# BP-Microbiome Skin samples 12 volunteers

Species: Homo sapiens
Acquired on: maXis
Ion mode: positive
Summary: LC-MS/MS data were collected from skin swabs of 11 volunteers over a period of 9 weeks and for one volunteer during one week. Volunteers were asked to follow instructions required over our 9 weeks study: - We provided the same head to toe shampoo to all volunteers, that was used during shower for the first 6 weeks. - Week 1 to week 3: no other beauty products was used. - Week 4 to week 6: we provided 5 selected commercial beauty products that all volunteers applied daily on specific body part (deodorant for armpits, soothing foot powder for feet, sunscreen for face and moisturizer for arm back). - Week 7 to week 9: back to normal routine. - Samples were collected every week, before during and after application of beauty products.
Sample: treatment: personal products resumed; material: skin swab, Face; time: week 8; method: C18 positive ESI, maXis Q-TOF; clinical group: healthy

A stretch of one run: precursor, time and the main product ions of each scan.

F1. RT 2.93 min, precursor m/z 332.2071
m/z 100.9947(45) 105.0747(46) 125.0639(47) 137.0605(72) 149.0608(100) 149.1354(35) 151.0385(39) 151.0724(82) 156.9977(36) 167.0710(47) 181.0903(40) 223.1723(63) 225.1426(39) 230.1485(47) 254.1789(36) 279.0734(43) 281.1204(40) 287.1248(83) 296.1900(43) 298.2133(52) 313.1429(57) 313.1701(36)

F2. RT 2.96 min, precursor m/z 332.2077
m/z 101.0546(46) 109.0298(42) 109.1003(43) 111.0798(44) 129.0691(53) 137.0623(46) 149.0594(100) 150.0681(65) 151.0407(81) 151.0746(43) 151.1180(47) 154.0598(44) 178.0870(47) 193.1562(43) 203.1002(49) 230.1359(70) 239.0849(43) 266.0782(45) 275.1762(44) 287.0937(53) 287.1292(63) 296.1818(80)

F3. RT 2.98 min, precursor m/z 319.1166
m/z 101.0566(18) 121.1038(17) 149.0586(29) 152.0367(16) 163.0757(16) 165.1129(18) 167.0677(16) 172.1028(15) 177.0534(100) 183.1039(17) 209.0501(18) 227.1215(19) 230.0924(16) 237.0636(20) 241.0840(20) 242.0851(21) 265.1444(19) 284.2189(19) 301.1103(15) 301.1592(31) 302.1068(16) 302.1725(15)

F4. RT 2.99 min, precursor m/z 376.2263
m/z 98.0615(33) 110.0722(35) 123.0807(42) 159.0894(37) 159.1170(37) 169.1555(35) 181.0509(30) 192.1353(31) 193.0816(30) 207.0639(100) 217.1416(62) 227.1304(40) 245.1342(41) 256.0734(42) 273.0480(32) 283.0839(34) 317.1826(40) 327.1660(37) 333.1295(37) 339.1859(34) 358.0859(33) 374.2635(33)

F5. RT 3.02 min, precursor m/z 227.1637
m/z 92.0614(19) 95.0858(16) 109.1008(23) 123.0801(31) 125.0968(17) 127.1108(100) 128.1151(33) 149.0607(22) 149.1318(36) 151.1098(22) 163.1494(18) 169.0883(16) 169.1257(21) 169.1478(16) 173.1371(14) 175.1130(17) 179.9755(15) 191.1431(24) 195.0785(15) 209.1537(75) 210.1593(18) 227.1668(56)

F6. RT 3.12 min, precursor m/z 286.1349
m/z 89.0593(31) 121.0995(24) 125.0938(23) 149.0935(32) 168.0998(22) 174.1064(31) 174.9073(19) 189.1163(24) 209.1266(26) 215.1027(21) 225.1575(26) 227.1695(19) 233.1560(22) 247.0969(33) 250.1509(34) 251.1283(23) 252.1631(27) 257.2434(22) 269.1417(45) 271.2203(21) 273.0863(24) 286.1350(100)

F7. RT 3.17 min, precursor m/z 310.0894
m/z 125.0581(26) 129.0894(27) 149.0625(28) 161.0915(26) 167.0395(32) 168.0610(40) 189.0561(38) 193.0016(26) 199.1645(28) 200.0773(27) 203.1314(28) 211.0712(27) 215.0888(38) 217.1023(28) 219.1486(31) 223.0307(31) 227.1215(28) 243.0139(30) 255.0215(28) 263.1039(100) 276.1102(35) 291.1061(44)

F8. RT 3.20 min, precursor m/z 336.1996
m/z 121.1038(48) 125.0892(65) 127.0736(69) 139.0429(61) 163.1265(50) 209.1512(60) 220.0943(47) 221.1603(49) 227.0585(54) 227.1334(49) 236.0882(58) 238.2220(50) 243.1069(51) 261.1596(52) 265.1292(48) 269.0082(67) 276.0771(59) 283.1573(82) 301.1620(90) 302.1863(60) 319.1790(82) 320.1904(100)

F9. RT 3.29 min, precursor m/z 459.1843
m/z 97.0601(18) 128.0863(17) 140.0669(19) 161.0562(17) 175.0466(20) 182.0886(19) 201.0515(17) 213.1341(20) 269.1126(16) 270.1343(22) 275.1795(24) 286.0753(22) 302.1450(17) 331.1261(16) 363.2696(20) 365.2045(16) 392.0572(16) 398.1701(17) 404.2584(16) 425.3180(21) 457.2380(22) 459.1817(100)

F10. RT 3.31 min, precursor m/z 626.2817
m/z 106.0755(57) 115.0387(40) 119.0909(44) 133.0494(52) 149.0625(37) 174.0827(41) 184.9783(37) 219.0663(42) 247.0624(38) 258.0495(37) 294.0893(39) 297.1502(100) 298.1517(39) 315.1649(54) 339.2127(42) 382.2124(39) 411.2228(41) 430.1529(38) 503.1569(44) 606.2554(46) 623.0215(37) 624.2229(41)

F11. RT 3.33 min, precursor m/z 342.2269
m/z 76.0412(43) 95.0494(49) 95.0843(61) 109.1045(44) 115.0750(41) 121.1092(43) 135.0795(38) 158.0680(40) 163.0744(70) 183.1039(88) 227.0915(37) 227.2083(61) 249.1803(56) 251.2114(43) 261.0921(42) 273.0664(37) 291.1897(41) 308.1803(43) 308.2213(47) 324.2254(57) 326.2301(100) 340.2137(41)

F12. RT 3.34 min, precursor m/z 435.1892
m/z 99.0443(38) 107.0531(54) 107.0873(42) 121.0382(37) 125.0603(37) 140.0645(38) 155.1251(38) 167.0720(61) 177.0935(44) 181.0504(100) 207.1001(44) 211.1015(37) 219.1339(36) 225.1441(41) 233.0872(36) 245.1818(46) 267.0847(44) 281.1306(36) 298.1326(41) 383.2413(38) 399.1782(38) 435.1920(88)

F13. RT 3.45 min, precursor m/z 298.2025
m/z 76.0367(44) 93.0713(44) 95.0843(53) 121.0994(49) 127.0758(50) 135.1119(59) 136.0841(50) 149.1306(50) 161.1263(46) 163.1509(49) 221.0449(44) 223.1673(68) 225.0947(47) 235.0904(59) 237.1012(44) 238.0992(48) 243.1812(56) 247.1373(47) 251.1127(51) 279.1362(53) 281.1373(49) 298.2020(100)

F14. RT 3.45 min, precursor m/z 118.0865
m/z 116.9635(16) 118.0866(100)

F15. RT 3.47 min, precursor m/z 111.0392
m/z 87.0001(59) 93.0675(43) 97.0072(52) 97.0307(100) 99.0125(59) 100.0121(39)

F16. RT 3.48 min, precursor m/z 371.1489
m/z 115.0558(28) 135.0819(27) 152.0775(26) 162.0897(26) 181.0466(27) 187.1503(34) 193.1010(29) 196.0932(25) 229.1543(25) 245.0916(33) 255.1263(29) 280.1882(24) 295.1573(36) 299.1496(25) 301.1505(33) 307.2389(24) 311.1995(24) 318.1605(24) 324.2242(27) 338.1628(27) 341.1404(100) 360.1768(36)

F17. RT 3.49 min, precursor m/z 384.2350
m/z 119.0865(40) 121.0666(46) 167.1062(37) 181.0411(41) 183.1093(51) 184.0736(34) 187.1502(34) 197.1357(37) 210.1206(45) 237.0758(38) 246.2038(34) 254.0636(41) 284.0882(34) 291.1952(34) 305.1655(33) 342.1443(49) 351.2125(34) 365.1930(32) 367.2723(39) 369.2294(34) 370.2056(42) 384.2327(100)

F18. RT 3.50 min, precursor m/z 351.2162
m/z 95.0494(13) 103.0716(15) 110.0847(14) 113.0580(14) 123.0851(17) 137.0668(16) 167.0728(17) 167.1062(13) 177.1464(21) 187.1040(12) 187.9316(14) 205.0824(13) 227.1394(14) 235.0931(14) 235.1788(14) 293.1831(14) 317.1861(13) 333.3110(17) 334.2007(15) 335.1862(13) 349.1962(18) 351.2123(100)

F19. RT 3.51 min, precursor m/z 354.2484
m/z 103.0757(42) 109.1003(27) 123.0366(24) 123.1226(29) 132.1223(27) 133.0814(25) 147.0977(24) 151.0739(25) 155.1065(26) 173.1160(32) 174.1167(29) 189.0942(30) 191.1280(27) 203.0333(26) 267.1918(24) 284.9263(25) 295.1844(27) 298.2011(25) 321.1643(27) 334.1823(27) 340.6676(31) 354.2483(100)

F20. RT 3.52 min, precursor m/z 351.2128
m/z 91.9145(23) 107.0831(20) 115.0344(25) 120.0886(23) 151.0959(25) 165.1205(28) 181.0518(24) 190.1262(19) 207.1286(20) 245.0727(27) 246.1382(18) 249.0817(21) 251.0780(28) 255.1230(20) 293.1251(17) 317.1697(23) 331.9402(20) 332.1612(19) 333.1329(19) 334.2078(19) 349.1724(20) 351.2146(100)

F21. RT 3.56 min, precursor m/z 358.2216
m/z 105.0336(44) 107.0852(33) 109.0983(33) 122.0705(32) 151.0813(39) 157.1222(32) 163.0750(100) 167.0681(31) 176.1266(38) 182.1207(35) 189.1171(47) 197.0799(31) 230.1454(36) 233.1559(36) 247.1695(38) 249.1855(42) 266.1847(84) 302.1864(33) 306.2048(36) 324.2169(43) 340.2097(67) 342.2045(37)

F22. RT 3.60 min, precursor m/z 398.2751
m/z 103.0763(32) 133.0853(21) 137.0366(19) 140.0692(24) 147.1003(19) 151.0422(40) 181.0197(20) 190.0989(21) 199.0831(21) 209.0098(21) 210.1120(21) 229.1662(19) 239.1279(25) 259.1267(21) 287.0680(25) 338.2211(19) 339.2016(20) 362.8793(21) 381.1908(31) 381.2511(20) 382.2717(23) 398.2722(100)

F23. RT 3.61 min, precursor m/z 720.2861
m/z 126.0649(27) 167.0696(25) 181.0508(100) 181.0813(38) 183.0662(35) 199.0634(24) 209.1334(24) 221.1109(41) 251.2010(24) 265.1163(29) 269.0929(29) 285.1144(29) 289.1262(26) 295.1538(27) 313.0902(26) 331.1553(39) 341.0971(24) 343.0984(44) 419.1903(43) 511.1837(42) 568.1607(24) 675.1982(25)

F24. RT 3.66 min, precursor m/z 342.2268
m/z 76.0377(32) 93.0694(42) 122.0595(34) 140.0857(36) 149.0916(36) 163.0717(100) 165.1257(40) 181.0618(32) 181.1508(36) 199.1168(36) 205.1223(37) 219.0986(36) 233.1893(52) 236.1584(41) 289.1432(33) 301.1815(34) 305.1308(38) 314.1557(35) 323.1798(40) 324.2117(69) 325.1376(39) 342.2234(47)

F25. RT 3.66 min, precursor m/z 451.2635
m/z 137.1111(36) 140.0654(40) 155.0657(37) 163.1163(36) 173.0952(53) 189.0834(35) 202.0844(38) 227.0945(47) 241.1056(36) 276.1300(44) 300.6988(34) 337.1034(34) 378.2816(35) 397.2305(43) 417.2147(35) 430.7220(50) 434.1365(34) 435.2821(41) 437.1322(36) 448.0096(36) 449.0284(38) 451.2659(100)

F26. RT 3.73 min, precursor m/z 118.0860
m/z 116.9721(12) 117.9762(11) 118.0871(100) 118.1127(14)

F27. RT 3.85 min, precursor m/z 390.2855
m/z 91.0532(43) 109.0973(41) 133.0998(41) 136.1189(51) 137.0621(48) 183.1361(42) 187.1121(45) 187.1556(42) 201.1640(41) 219.0367(49) 231.1913(43) 239.1032(44) 245.1411(41) 265.1808(45) 271.1086(48) 279.9085(43) 285.0504(48) 336.2512(100) 337.1725(48) 354.2617(92) 363.1328(48) 372.0283(43)

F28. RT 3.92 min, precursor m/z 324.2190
m/z 101.0575(54) 105.0705(55) 124.9803(65) 127.1139(66) 141.0874(55) 147.1150(93) 169.0841(57) 172.1001(50) 191.1199(88) 205.0027(51) 240.0972(52) 240.1650(100) 261.1852(78) 278.2117(65) 289.1972(62) 305.1680(60) 306.3787(53) 307.0367(54) 307.2213(61) 308.2675(51) 321.0818(65) 324.2157(76)

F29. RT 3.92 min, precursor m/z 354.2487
m/z 103.0749(100) 118.0410(39) 123.0454(38) 125.0959(43) 147.1030(41) 149.0964(55) 184.1032(38) 191.1336(47) 217.0788(37) 218.1638(47) 221.1691(40) 226.1428(39) 234.1008(46) 261.1403(43) 293.2103(36) 297.2065(50) 309.2036(57) 314.1732(45) 319.1945(44) 335.1879(44) 335.2663(39) 354.2466(79)

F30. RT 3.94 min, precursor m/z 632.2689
m/z 149.0576(38) 153.0523(43) 154.0869(38) 164.1080(43) 177.0565(39) 191.0670(42) 208.0654(44) 241.1519(42) 249.0944(44) 255.0996(43) 258.1868(45) 263.0933(100) 273.0467(42) 293.1967(59) 360.1466(41) 369.1437(38) 412.8813(41) 417.1579(91) 418.1491(40) 475.1745(41) 581.2327(39) 630.4080(40)

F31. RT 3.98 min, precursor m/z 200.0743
m/z 91.0530(88) 97.0796(36) 99.0502(38) 109.0671(42) 113.9644(23) 119.0626(37) 126.0627(57) 139.1038(30) 153.0522(29) 154.9765(23) 155.0147(100) 155.0384(34) 156.0177(39) 174.0773(32) 183.1492(39) 200.0760(93)

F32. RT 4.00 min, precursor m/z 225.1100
m/z 99.0463(22) 99.8810(4) 109.0319(35) 109.1025(34) 123.0786(25) 125.0959(34) 137.0995(28) 203.0776(23) 206.1287(27) 209.1450(25) 209.8557(17) 210.9630(14) 214.2297(16) 225.1120(100)

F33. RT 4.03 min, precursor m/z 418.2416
m/z 99.0441(100) 126.1007(50) 133.1022(73) 143.1065(53) 149.0286(60) 167.0692(83) 177.1306(54) 181.0493(60) 207.1060(49) 210.0862(51) 221.1219(46) 253.0825(56) 275.1598(61) 279.1577(74) 297.1176(53) 343.1307(55) 347.1822(50) 351.1159(52) 355.1504(50) 371.1397(46) 383.2086(75) 416.3383(59)

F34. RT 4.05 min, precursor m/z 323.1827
m/z 95.0843(31) 111.0400(24) 115.0771(22) 123.0388(24) 145.0966(24) 151.1093(26) 157.0972(27) 170.1187(24) 194.1023(27) 197.0966(26) 199.1476(22) 202.1211(23) 205.1366(22) 225.1485(22) 228.1202(32) 240.9184(22) 278.1719(23) 300.9229(26) 307.1537(22) 307.2024(24) 307.2249(29) 323.1794(100)

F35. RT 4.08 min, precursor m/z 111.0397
m/z 75.0115(8) 87.0056(87) 88.0210(81) 90.8939(27) 91.0323(26) 97.0287(58) 99.0135(84) 100.0319(100)

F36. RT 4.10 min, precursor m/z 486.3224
m/z 101.0585(35) 103.0729(39) 125.0580(35) 132.1040(40) 135.1211(36) 137.0947(35) 143.1016(35) 149.0575(34) 160.1165(33) 178.0577(32) 197.1412(35) 251.1032(34) 251.1725(32) 261.1145(35) 271.0956(36) 288.1703(32) 305.0508(32) 317.1718(38) 337.1251(35) 345.2510(35) 453.7628(33) 486.3238(100)

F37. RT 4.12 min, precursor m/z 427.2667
m/z 129.0556(23) 130.0965(23) 135.0773(26) 144.1118(25) 145.1038(27) 168.0611(21) 177.1306(23) 199.1365(23) 209.1203(23) 211.2403(21) 223.1514(23) 252.0683(27) 261.1115(21) 313.1911(23) 335.1754(21) 349.2001(21) 363.1294(24) 389.2400(21) 393.2941(21) 411.3438(26) 413.2669(28) 427.2645(100)

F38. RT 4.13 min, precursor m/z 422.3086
m/z 151.1131(31) 153.0499(32) 197.0799(43) 209.1450(41) 229.1464(100) 229.1814(38) 230.1460(39) 232.1220(32) 245.1352(57) 256.1753(33) 257.0829(36) 261.1854(32) 275.1960(36) 277.2080(33) 281.1340(31) 294.2087(35) 311.1960(33) 351.2552(47) 360.1580(36) 385.2225(31) 397.1038(34) 403.1320(41)

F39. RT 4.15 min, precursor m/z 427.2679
m/z 77.0395(41) 105.0359(45) 105.0706(45) 107.0853(42) 133.1045(42) 149.1014(47) 211.1334(70) 217.1141(49) 223.1337(52) 225.1486(41) 228.1323(45) 315.2032(41) 331.2275(42) 377.1073(57) 377.2628(100) 386.1283(61) 395.2783(51) 411.2478(49) 411.2874(44) 424.2527(56) 425.2530(41) 427.2706(84)

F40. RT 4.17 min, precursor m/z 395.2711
m/z 97.0620(15) 118.0852(100) 127.1118(19) 149.0577(18) 165.0909(25) 175.8419(16) 205.1224(14) 209.1220(16) 221.1544(13) 260.1968(13) 261.1083(13) 277.1717(16) 283.2078(15) 289.1669(13) 303.6777(17) 316.2310(14) 358.2253(17) 359.2343(16) 359.8563(19) 360.1958(15) 393.1917(16) 395.2702(21)

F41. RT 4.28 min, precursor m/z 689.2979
m/z 95.0863(6) 173.0770(6) 177.0963(7) 179.1099(6) 191.0458(7) 220.1092(6) 349.0962(6) 355.2366(6) 357.1336(6) 358.1425(6) 359.1703(6) 367.1218(7) 379.1019(6) 395.2086(7) 408.2091(7) 421.2567(6) 433.2964(7) 467.0372(6) 473.2051(10) 547.3497(6) 644.7983(6) 689.2986(100)

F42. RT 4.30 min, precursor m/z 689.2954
m/z 103.1195(21) 153.0524(15) 177.1042(14) 193.1260(15) 217.2020(18) 300.1305(16) 349.1965(16) 359.0988(18) 365.2313(15) 417.2184(17) 419.2396(15) 474.2090(15) 544.2614(16) 546.0066(17) 553.1836(16) 571.4830(16) 627.3463(21) 633.3275(29) 663.2117(19) 675.3642(17) 686.3505(19) 689.3006(100)

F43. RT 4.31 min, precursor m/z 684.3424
m/z 133.0862(45) 147.1176(41) 155.0795(51) 173.0819(87) 208.1172(44) 222.0956(68) 226.0743(52) 235.1394(46) 308.1143(43) 309.1306(44) 347.2231(44) 353.2268(88) 373.2070(48) 389.1751(42) 433.2065(100) 477.2702(42) 499.2319(43) 529.1651(44) 629.3645(42) 649.3086(67) 665.2149(51) 681.4896(43)

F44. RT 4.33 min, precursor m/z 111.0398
m/z 74.9754(88) 98.9098(38) 99.0127(100)

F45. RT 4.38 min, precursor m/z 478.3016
m/z 83.0509(35) 95.0824(38) 121.0951(44) 143.1088(42) 144.8597(36) 155.1078(42) 189.1217(62) 197.1329(40) 211.1276(38) 227.1215(50) 242.1315(37) 263.1327(46) 322.1657(42) 342.2216(41) 403.0521(40) 407.2616(43) 414.2437(41) 443.2660(100) 459.2635(54) 459.3189(35) 465.2729(51) 478.3042(38)

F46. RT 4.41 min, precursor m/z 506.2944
m/z 121.1039(38) 125.0970(32) 157.0849(32) 159.1070(33) 160.1015(32) 165.0543(35) 170.1006(40) 181.0814(33) 217.1170(33) 221.1692(34) 240.1343(32) 243.1194(29) 245.1340(100) 258.1390(36) 288.2525(35) 291.2022(36) 367.0951(33) 450.3102(30) 471.2223(29) 472.2539(35) 490.2689(30) 503.2353(63)

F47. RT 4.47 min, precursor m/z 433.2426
m/z 93.0733(54) 107.0483(41) 109.0652(49) 125.0983(48) 143.1074(40) 179.0648(40) 189.1082(51) 193.1205(43) 213.1082(47) 227.1282(77) 228.1281(70) 245.1344(76) 246.1386(46) 263.1684(43) 278.1988(56) 279.1579(48) 331.2060(43) 388.2487(44) 407.2379(43) 413.2655(53) 415.2339(100) 416.2367(76)

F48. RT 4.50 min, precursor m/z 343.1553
m/z 83.0846(45) 101.0627(40) 125.0983(65) 135.1213(56) 149.1282(45) 153.0918(42) 163.0814(51) 167.1090(41) 171.1160(45) 179.1100(50) 189.1191(58) 235.2065(60) 242.1472(56) 267.1565(47) 271.2284(55) 277.1785(43) 279.1911(42) 283.1478(43) 309.1952(41) 323.1873(50) 328.2543(100) 341.2766(42)

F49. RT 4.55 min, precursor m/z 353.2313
m/z 106.0735(38) 110.0702(46) 112.0858(51) 123.1426(48) 139.0735(48) 161.0614(44) 177.1016(53) 182.0807(38) 183.1185(54) 193.0984(41) 240.1591(42) 260.2066(40) 272.9747(49) 299.1945(64) 301.1404(46) 319.2006(42) 321.2176(57) 334.8119(47) 351.1720(91) 351.2202(81) 351.3545(52) 353.2288(100)

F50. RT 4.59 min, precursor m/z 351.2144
m/z 125.0938(34) 131.0780(20) 135.0820(46) 143.1113(33) 161.0690(31) 182.1477(34) 185.1001(48) 204.1301(21) 208.1287(21) 219.1665(28) 249.1920(28) 255.1837(42) 259.2134(31) 286.1731(31) 295.0995(38) 296.2254(71) 297.2274(30) 316.0651(21) 333.1915(24) 335.1902(27) 349.1892(35) 351.2177(100)

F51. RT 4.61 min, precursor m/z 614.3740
m/z 127.0409(23) 133.0847(31) 163.0628(41) 164.1134(21) 167.1117(23) 171.1369(16) 217.0762(16) 219.1136(17) 219.2094(18) 221.1429(19) 240.2363(19) 243.1506(18) 255.2323(100) 274.2474(21) 325.1990(20) 325.2456(17) 341.1638(18) 393.2315(18) 399.2781(19) 413.0960(20) 442.0845(17) 460.3000(18)

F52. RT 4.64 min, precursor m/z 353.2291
m/z 105.0726(28) 115.1155(31) 124.1195(36) 154.0599(32) 157.0027(41) 174.0801(26) 191.0678(33) 211.0786(33) 219.1723(32) 223.1277(34) 225.1068(37) 235.1667(30) 239.1311(36) 249.1165(32) 261.1790(32) 288.1335(35) 288.1571(32) 317.1933(28) 337.1912(39) 337.8485(29) 340.1361(33) 353.2267(100)

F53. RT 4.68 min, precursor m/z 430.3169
m/z 118.0844(43) 121.1062(42) 140.0764(51) 158.1057(42) 163.1293(40) 165.0876(55) 165.1285(42) 206.1974(46) 227.1308(42) 233.1532(45) 249.1983(52) 251.1635(46) 257.1852(50) 324.9087(65) 331.2133(38) 362.8988(40) 369.2621(40) 373.0920(39) 377.2653(100) 395.2831(88) 413.2737(42) 428.1848(42)

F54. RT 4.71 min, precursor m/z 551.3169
m/z 114.0920(72) 153.0893(73) 173.0248(81) 185.0758(71) 187.1151(83) 238.0382(77) 251.1540(81) 291.2058(78) 292.9248(92) 317.2006(71) 326.2106(82) 335.1881(100) 443.2932(76) 455.0730(74) 471.3650(95) 490.2869(85) 497.2574(78) 502.0076(73) 517.2881(71) 519.2070(86) 549.3217(76) 549.3871(96)

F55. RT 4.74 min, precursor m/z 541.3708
m/z 136.0889(55) 181.1376(52) 183.1418(100) 203.1032(49) 213.1226(73) 213.1981(54) 221.1427(55) 250.1877(51) 255.1234(48) 258.0465(55) 279.1977(69) 290.1821(49) 299.1842(55) 308.9174(59) 311.2146(61) 320.1887(48) 323.1873(56) 363.2054(49) 374.1523(54) 505.3571(53) 507.3039(50) 507.3352(65)

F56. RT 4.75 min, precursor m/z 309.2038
m/z 99.0779(69) 109.1025(71) 117.0389(52) 127.1140(100) 137.0600(73) 145.1230(65) 153.0917(50) 167.0678(69) 173.1345(75) 193.1232(76) 196.0487(69) 223.1337(66) 263.1263(74) 269.0996(54) 272.1967(70) 273.1881(68) 275.2125(55) 291.1614(56) 291.1886(55) 293.1866(66) 299.1530(59) 307.2006(74)

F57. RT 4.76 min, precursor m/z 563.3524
m/z 90.0488(33) 101.0606(41) 145.0823(34) 149.0965(43) 155.0979(52) 219.1369(49) 224.2039(37) 238.1944(34) 283.0907(37) 285.1783(34) 287.2062(37) 332.2086(32) 339.1799(35) 360.1278(39) 401.2304(36) 403.2478(38) 421.0690(33) 445.2580(34) 462.2934(44) 491.2774(35) 561.3369(35) 563.3502(100)

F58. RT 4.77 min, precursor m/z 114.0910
m/z 97.0757(12) 114.0922(100)

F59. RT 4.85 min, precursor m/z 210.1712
m/z 96.0424(15) 100.0994(100) 121.0667(29) 149.0562(28) 153.0573(30) 164.1081(26) 165.1386(22) 168.1075(22) 175.0967(23) 191.1145(24) 193.1134(30) 193.1619(42)

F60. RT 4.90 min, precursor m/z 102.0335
m/z 79.0168(45) 79.0681(41) 84.9577(33) 88.0246(100) 97.0314(64) 99.9426(17)
